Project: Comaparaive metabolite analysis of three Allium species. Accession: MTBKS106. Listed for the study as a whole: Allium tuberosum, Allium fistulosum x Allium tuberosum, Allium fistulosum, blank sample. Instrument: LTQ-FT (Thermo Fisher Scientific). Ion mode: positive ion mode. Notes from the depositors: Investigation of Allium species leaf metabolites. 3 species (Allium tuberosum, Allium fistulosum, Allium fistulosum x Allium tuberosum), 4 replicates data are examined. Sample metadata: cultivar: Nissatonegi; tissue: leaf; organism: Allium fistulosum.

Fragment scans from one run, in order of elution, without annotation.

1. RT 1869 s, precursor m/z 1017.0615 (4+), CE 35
1235.5073 (100), 1227.4282 (54), 1226.8163 (41), 1255.8888 (38), 1000.1685 (22), 1100.0300 (22), 976.3333 (20), 1218.3053 (19), 1189.3601 (19), 1335.6117 (19), 1236.6439 (18), 733.0296 (18), 1212.1735 (18), 1001.9603 (17), 1224.8037 (17), 1169.1226 (16), 1200.5867 (15), 1199.5997 (14)

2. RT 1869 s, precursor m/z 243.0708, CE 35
225.0712 (100), 202.0803 (38), 198.8260 (27), 220.9672 (23), 233.9933 (23), 185.7902 (19), 147.1170 (16), 201.1754 (16), 187.1241 (15), 214.2012 (13), 159.1911 (12), 207.2347 (10), 215.1032 (10), 205.1139 (10), 179.0636 (9), 203.1474 (8), 156.9051 (6), 168.8180 (5)

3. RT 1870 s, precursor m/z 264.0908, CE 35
248.9633 (100), 222.9526 (7), 235.9128 (4)

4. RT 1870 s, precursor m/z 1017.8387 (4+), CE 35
1236.0640 (100), 1000.4370 (77), 1128.6420 (75), 1200.8755 (62), 1033.8799 (56), 1157.1765 (52), 790.1351 (48), 1200.0276 (47), 1226.7375 (46), 1034.7471 (38), 1001.1743 (37), 1083.7083 (32), 834.3206 (30), 951.2288 (30), 799.2200 (28), 878.4628 (26), 984.2417 (26), 1335.9082 (24)

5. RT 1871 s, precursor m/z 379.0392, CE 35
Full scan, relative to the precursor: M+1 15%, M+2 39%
310.9536 (100), 309.9675 (34)

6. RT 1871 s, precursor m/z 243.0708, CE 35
225.0592 (100), 235.2200 (97), 202.1512 (75), 214.7898 (33), 235.9366 (23), 203.1654 (19), 230.9977 (19), 198.9351 (18), 220.0571 (16), 222.0531 (16), 200.0479 (15), 173.1856 (13), 145.0807 (12), 186.0690 (10), 153.8581 (8), 153.1588 (8), 142.1057 (7), 185.1356 (7)

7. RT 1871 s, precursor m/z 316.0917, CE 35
298.0895 (100), 274.7799 (82), 297.2365 (71), 287.9684 (62), 261.0460 (34), 300.0462 (29), 211.1830 (27), 177.0497 (23), 294.1155 (23), 243.9782 (22), 301.1030 (22), 273.0083 (22), 189.1388 (20), 267.1690 (18), 308.1684 (17), 254.7962 (16), 256.2303 (15), 292.7698 (15)

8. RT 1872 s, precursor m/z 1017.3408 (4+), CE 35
1235.4125 (100), 1226.3003 (72), 1156.5339 (59), 1236.1196 (54), 781.2200 (42), 852.4402 (37), 1004.8904 (36), 789.9155 (35), 1218.7065 (30), 1127.8781 (29), 1335.6173 (28), 1157.7075 (28), 1227.0090 (27), 922.9091 (26), 849.7700 (26), 1034.0488 (25), 375.0028 (24), 578.1404 (22)

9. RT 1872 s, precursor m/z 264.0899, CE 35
248.9686 (100), 222.9260 (8), 246.2156 (6)

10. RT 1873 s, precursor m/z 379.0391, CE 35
310.9451 (100), 309.9282 (32)

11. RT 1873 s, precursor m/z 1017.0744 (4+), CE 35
1000.0266 (100), 1155.8917 (99), 1234.8187 (81), 1049.7323 (77), 1000.7400 (63), 1160.4026 (61), 868.6532 (60), 984.7640 (60), 724.6122 (55), 1235.7460 (53), 1387.8121 (48), 1291.8326 (47), 1128.8790 (44), 897.4246 (43), 1162.5796 (42), 1199.4883 (38), 1074.8175 (38), 1156.5198 (37)

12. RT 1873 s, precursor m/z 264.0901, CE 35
249.0664 (100), 222.9529 (10), 246.2897 (7), 235.9120 (5)

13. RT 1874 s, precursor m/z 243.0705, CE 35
225.1627 (100), 222.0980 (58), 201.9123 (47), 201.1757 (21), 221.2690 (21), 146.8897 (17), 200.1855 (16), 213.0083 (16), 157.1389 (15), 218.9299 (13), 168.9247 (13), 219.9411 (11), 187.0837 (10), 216.0655 (10), 141.0665 (8), 144.9997 (8), 195.9864 (8), 234.2471 (7)

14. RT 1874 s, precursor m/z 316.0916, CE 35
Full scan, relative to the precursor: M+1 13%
273.2310 (100), 288.1879 (68), 301.2473 (51), 288.8396 (50), 261.1178 (43), 275.0678 (41), 298.3584 (41), 250.1465 (32), 114.1281 (30), 300.0136 (28), 274.0325 (26), 286.9030 (25), 270.1320 (25), 307.3424 (25), 308.1722 (24), 309.0603 (22), 294.9344 (19), 272.2788 (19)

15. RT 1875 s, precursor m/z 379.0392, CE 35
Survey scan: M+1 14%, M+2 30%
311.0335 (100), 310.1201 (43)

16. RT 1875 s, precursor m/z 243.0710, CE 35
202.0068 (100), 235.1537 (87), 224.8296 (75), 215.1248 (49), 233.9298 (47), 235.7774 (30), 193.1003 (24), 187.1910 (22), 201.0538 (22), 130.1416 (21), 222.0922 (21), 207.2135 (20), 203.0726 (17), 95.1301 (17), 161.2067 (13), 129.0361 (13), 209.0504 (11), 170.9769 (11)

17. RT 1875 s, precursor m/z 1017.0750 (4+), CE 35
1226.6016 (100), 1217.7700 (42), 1235.4673 (39), 1281.9814 (24), 702.7375 (23), 1200.2502 (22), 868.5780 (20), 825.5104 (20), 556.5187 (16), 689.7385 (16), 677.4196 (16), 1458.2557 (15), 1244.6588 (12), 1002.8467 (10), 1129.5660 (9), 1082.5248 (9), 1266.4739 (9), 1383.1200 (9)

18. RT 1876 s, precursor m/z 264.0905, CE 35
249.0173 (100), 222.9985 (7)

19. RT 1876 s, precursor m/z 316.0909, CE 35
298.0366 (100), 274.8866 (48), 261.0733 (39), 273.2140 (32), 255.2825 (21), 279.1058 (17), 256.2227 (15), 288.2287 (14), 297.3535 (14), 244.1588 (14), 304.1840 (11), 230.9796 (10), 292.9074 (9), 227.2516 (8), 272.0534 (8), 306.1497 (8), 295.7335 (7), 289.9941 (7)

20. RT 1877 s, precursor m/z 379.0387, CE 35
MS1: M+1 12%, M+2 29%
310.9753 (100), 309.9938 (33)

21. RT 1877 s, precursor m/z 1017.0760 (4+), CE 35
1326.4261 (100), 1235.0813 (92), 1335.3307 (88), 856.4226 (87), 1050.3290 (73), 1007.9325 (73), 818.1337 (71), 984.7166 (70), 1283.8276 (70), 1226.6355 (60), 734.4004 (48), 1156.3438 (47), 789.1238 (45), 855.1227 (43), 722.9890 (42), 970.9456 (42), 989.4402 (41), 1127.2900 (40)

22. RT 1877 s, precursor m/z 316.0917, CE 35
298.2136 (100), 297.0825 (75), 272.9434 (44), 260.8229 (40), 300.1406 (34), 275.1838 (30), 270.2051 (14), 307.6884 (14), 305.8003 (14), 306.7523 (11), 216.0633 (9), 280.2278 (9), 253.1106 (8), 288.1956 (8), 290.9064 (8), 292.8773 (7), 287.2966 (7), 249.8513 (7)

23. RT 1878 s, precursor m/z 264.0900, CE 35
249.0178 (100), 222.9063 (14), 246.2576 (8), 218.1176 (6), 235.8419 (5), 183.9453 (5)

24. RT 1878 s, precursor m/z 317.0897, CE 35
271.1896 (100), 261.0183 (52), 299.2169 (50), 275.8301 (48), 279.1056 (36), 293.1094 (30), 274.0073 (28), 273.0803 (24), 301.0020 (21), 262.0059 (18), 285.2332 (18), 241.2101 (15), 281.2387 (15), 289.0486 (14), 280.1140 (13), 255.2141 (12), 238.2908 (11), 253.1548 (11)

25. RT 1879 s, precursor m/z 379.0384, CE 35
310.9774 (100), 309.9616 (31)

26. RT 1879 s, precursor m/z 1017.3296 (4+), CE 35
1218.0773 (100), 1226.4685 (81), 1199.5438 (81), 1001.7754 (55), 1200.1506 (51), 1282.9923 (46), 1189.0131 (44), 860.5067 (43), 877.7424 (43), 975.3099 (42), 1156.2030 (42), 864.7428 (38), 904.7618 (38), 984.2246 (35), 1239.3568 (34), 1235.3115 (33), 868.9059 (33), 911.8678 (32)

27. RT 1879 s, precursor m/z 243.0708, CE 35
225.1355 (100), 202.0147 (70), 231.0245 (51), 221.0653 (38), 226.1894 (20), 207.8951 (19), 102.0293 (19), 199.2119 (16), 173.2094 (14), 210.9893 (14), 196.7910 (14), 146.9368 (12), 209.1032 (12), 227.1287 (11), 186.7765 (10), 214.0847 (10), 234.2715 (10), 170.1680 (7)

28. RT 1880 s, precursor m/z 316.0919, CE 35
298.1838 (100), 273.2586 (52), 307.0450 (39), 288.2704 (29), 270.0394 (29), 301.0533 (29), 275.1161 (27), 299.8577 (24), 295.9336 (19), 297.2152 (15), 294.9061 (15), 293.0312 (15), 242.9015 (13), 308.1425 (12), 286.8964 (12), 260.9976 (12), 289.0604 (11), 114.0098 (10)

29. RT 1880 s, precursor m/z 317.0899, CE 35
299.1058 (100), 271.0965 (91), 275.8798 (81), 298.1908 (46), 260.9441 (39), 289.0432 (37), 307.8237 (32), 277.1160 (29), 262.1147 (28), 294.9714 (22), 301.0444 (22), 201.1978 (20), 273.1838 (19), 223.0821 (18), 280.9887 (17), 204.9478 (16), 285.1171 (16), 301.9601 (16)

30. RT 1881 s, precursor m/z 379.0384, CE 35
310.9429 (100), 309.9172 (31)

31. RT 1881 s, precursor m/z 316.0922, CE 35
298.1761 (100), 274.9980 (59), 297.3489 (40), 261.0323 (38), 292.8127 (38), 288.1253 (31), 236.0540 (29), 300.1960 (26), 273.1116 (25), 273.8904 (20), 301.1359 (18), 287.0691 (16), 308.1804 (16), 270.0555 (16), 278.0224 (13), 305.0646 (12), 161.9536 (10), 301.8636 (9)

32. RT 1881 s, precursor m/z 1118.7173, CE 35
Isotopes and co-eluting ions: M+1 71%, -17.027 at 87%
1083.3939 (100), 1101.4751 (61), 879.3093 (42), 756.3331 (35), 882.9269 (35)

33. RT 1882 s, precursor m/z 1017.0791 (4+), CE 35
1226.4009 (100), 1236.0615 (56), 1156.3093 (52), 733.3320 (45), 1235.2345 (42), 1127.5538 (39), 951.1372 (34), 663.6729 (28), 1392.3359 (28), 973.2139 (28), 1200.8973 (28), 998.6213 (24), 545.8579 (21), 1377.6572 (20), 868.8702 (19), 798.3398 (19), 884.8696 (18), 668.1107 (18)

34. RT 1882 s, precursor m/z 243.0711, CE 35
225.1378 (100), 201.9222 (81), 235.1550 (46), 214.2134 (29), 201.0170 (22), 226.1773 (20), 234.2377 (18), 228.7645 (16), 199.1592 (16), 173.0184 (16), 227.9780 (11), 183.0680 (11), 145.0952 (11), 236.0045 (10), 215.0982 (10), 143.1034 (9), 176.2277 (9), 88.0670 (8)

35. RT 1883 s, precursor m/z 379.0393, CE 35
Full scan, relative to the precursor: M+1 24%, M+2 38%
310.9783 (100), 309.9731 (31)

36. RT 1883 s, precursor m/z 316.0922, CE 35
298.0912 (100), 288.2738 (99), 297.0789 (92), 307.9014 (80), 273.1730 (61), 306.7559 (59), 272.0562 (48), 274.2222 (47), 301.2051 (44), 279.0361 (40), 269.9772 (34), 275.0745 (32), 222.8406 (32), 235.9047 (31), 299.9872 (23), 256.1245 (23), 293.1436 (20), 241.1768 (18)

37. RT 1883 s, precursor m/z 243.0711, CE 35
235.0116 (100), 225.1710 (85), 201.9324 (44), 202.9987 (24), 199.2192 (21), 207.1817 (21), 187.1710 (18), 215.2163 (17), 185.0977 (16), 221.2077 (16), 172.1978 (15), 183.0582 (14), 197.0335 (13), 210.1703 (11), 227.1765 (10), 226.1595 (10), 170.9114 (10), 158.1770 (9)

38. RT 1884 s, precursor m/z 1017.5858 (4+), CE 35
1200.0995 (100), 1235.4465 (88), 1000.3843 (79), 1156.7664 (62), 1236.3168 (54), 960.9231 (51), 1128.8751 (47), 1050.6838 (47), 1134.1165 (46), 1084.0547 (45), 984.7732 (42), 1049.7874 (38), 1128.1693 (36), 556.2894 (34), 1283.4753 (33), 983.8896 (30), 1382.5795 (26), 827.4769 (25)

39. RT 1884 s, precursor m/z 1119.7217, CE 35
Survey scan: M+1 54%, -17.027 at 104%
702.5511 (100), 1101.3046 (74), 1114.3865 (61), 834.8440 (57), 953.2992 (52), 682.3123 (50), 971.0549 (33), 573.1888 (26), 793.5881 (23)

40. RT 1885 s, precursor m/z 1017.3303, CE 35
733.6097 (100), 1000.6648 (97), 780.5582 (93), 905.8552 (64), 751.5500 (58), 1002.1527 (57), 906.7715 (54), 999.9937 (53), 886.0546 (50), 934.7881 (50), 758.9732 (41), 1002.8142 (38), 861.5072 (36), 757.4830 (36), 966.0259 (36), 811.2079 (32), 782.6490 (31), 877.4115 (29)

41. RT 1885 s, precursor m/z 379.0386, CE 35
310.9863 (100), 310.0453 (38)

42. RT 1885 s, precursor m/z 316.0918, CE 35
298.2081 (100), 275.0520 (67), 272.9952 (56), 261.0357 (42), 303.9986 (42), 270.1255 (40), 278.7258 (35), 223.9142 (31), 208.0449 (29), 260.0903 (29), 307.1101 (29), 297.2484 (27), 249.9502 (27), 300.8640 (26), 218.1713 (25), 287.9719 (25), 245.1407 (21), 294.6790 (21)

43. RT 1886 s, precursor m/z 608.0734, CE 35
395.2284 (100), 396.2284 (23), 589.9788 (15), 442.0050 (11), 363.2126 (8), 448.1808 (4)

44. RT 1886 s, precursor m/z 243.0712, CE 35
235.2814 (100), 222.2336 (79), 224.9719 (78), 202.0318 (32), 233.8574 (15), 214.1232 (13), 210.1881 (13), 130.0087 (12), 145.1401 (10), 211.1958 (10), 199.0596 (9), 203.0104 (8), 121.8871 (7), 199.9628 (7), 240.1687 (6), 134.0801 (6), 227.2156 (6), 225.8255 (5)

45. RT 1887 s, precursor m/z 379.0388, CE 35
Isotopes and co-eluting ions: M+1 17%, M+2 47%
310.9462 (100), 309.9820 (34)

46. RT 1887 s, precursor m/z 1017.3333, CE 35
1001.0103 (100), 742.0740 (87), 975.2401 (87), 984.0000 (79), 859.8917 (76), 901.8700 (73), 907.1224 (65), 766.9763 (64), 981.2515 (61), 732.9784 (49), 984.6677 (48), 635.5799 (44), 775.2437 (42), 733.6062 (41), 557.4431 (35), 654.7965 (33), 976.4292 (33), 368.1017 (32)

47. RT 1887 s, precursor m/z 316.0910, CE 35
298.1264 (100), 287.9423 (70), 261.0409 (46), 297.2802 (35), 292.9983 (33), 275.0627 (31), 236.2661 (30), 273.0975 (28), 270.3102 (22), 294.2023 (20), 307.2865 (17), 301.3245 (16), 302.2014 (15), 240.1105 (14), 243.1528 (12), 272.0520 (11), 255.2904 (10), 274.0744 (10)

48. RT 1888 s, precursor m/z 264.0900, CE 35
248.9612 (100), 245.9979 (9), 217.9904 (7), 236.0166 (5), 246.8819 (5)

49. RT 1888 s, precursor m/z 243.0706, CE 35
225.1370 (100), 202.1163 (97), 230.8742 (45), 201.2536 (32), 215.0338 (30), 222.0260 (29), 222.8519 (27), 102.0740 (19), 150.1445 (19), 171.0177 (19), 187.0161 (14), 226.2608 (13), 188.0538 (13), 142.0159 (11), 203.1276 (10), 236.0010 (10), 207.0492 (9), 209.8979 (8)

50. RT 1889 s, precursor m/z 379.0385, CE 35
310.9874 (100), 309.9877 (31)

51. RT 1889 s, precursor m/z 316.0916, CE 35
298.0137 (100), 297.3067 (94), 270.1624 (77), 274.7715 (63), 260.9774 (59), 299.9286 (51), 279.1350 (49), 226.8107 (32), 159.2003 (31), 280.2447 (26), 295.9864 (26), 300.7936 (25), 240.0502 (21), 239.1237 (19), 306.6856 (18), 257.7702 (18), 205.1943 (18), 294.8062 (17)

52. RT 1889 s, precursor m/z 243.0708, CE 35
225.0011 (100), 235.1994 (65), 201.9638 (62), 227.0100 (42), 221.9914 (39), 147.1345 (17), 198.9413 (15), 187.1439 (13), 167.1650 (11), 197.1880 (11), 170.9612 (10), 76.9755 (9), 200.0474 (9), 195.2127 (8), 213.0858 (7), 157.0841 (6), 203.0650 (6), 197.9813 (5)

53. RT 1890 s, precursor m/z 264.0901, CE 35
249.0220 (100), 246.3124 (7), 222.9636 (5), 218.1167 (4)

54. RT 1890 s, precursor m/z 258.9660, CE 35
250.1221 (100), 217.8665 (42), 241.1995 (17), 251.2508 (6), 223.0536 (6), 231.0889 (5), 175.0733 (5), 213.1966 (4), 215.0546 (4), 184.9420 (4)

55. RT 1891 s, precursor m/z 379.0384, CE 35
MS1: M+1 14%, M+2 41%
310.9507 (100), 310.0461 (41)

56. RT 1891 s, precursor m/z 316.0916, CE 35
260.8025 (100), 274.8770 (92), 298.1872 (80), 297.0642 (72), 306.9255 (33), 272.9499 (29), 295.1876 (27), 271.7401 (27), 269.8834 (25), 227.1278 (23), 279.1382 (22), 244.0812 (21), 257.1455 (20), 219.0074 (20), 252.1480 (19), 108.1159 (15), 301.1426 (15), 258.8912 (13)

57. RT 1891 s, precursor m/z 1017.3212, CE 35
984.0100 (100), 975.1598 (93), 884.7867 (79), 732.8067 (74), 1000.9812 (49), 878.1917 (36), 676.9396 (35), 941.1746 (32), 1000.0402 (31), 448.1717 (31), 864.7198 (31), 906.0345 (30), 703.6287 (28), 928.5251 (26), 898.1826 (26), 578.2998 (25), 855.7347 (23), 464.8207 (23)

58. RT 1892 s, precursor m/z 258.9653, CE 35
249.9801 (100), 217.9862 (12), 241.2519 (8), 223.1517 (6), 231.0546 (5)

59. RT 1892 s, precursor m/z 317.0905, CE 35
298.2274 (100), 299.3091 (81), 271.1408 (61), 273.0984 (31), 275.9294 (30), 261.2034 (27), 300.8809 (23), 262.1331 (18), 285.1784 (18), 308.9990 (17), 307.7109 (15), 253.0151 (15), 260.2285 (11), 281.0848 (11), 204.9102 (10), 280.3369 (8), 289.7688 (8), 262.8921 (7)

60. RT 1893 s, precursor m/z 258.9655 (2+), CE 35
250.1670 (100), 223.1188 (12), 251.3586 (9), 295.0512 (8), 217.9457 (8), 241.1758 (7)
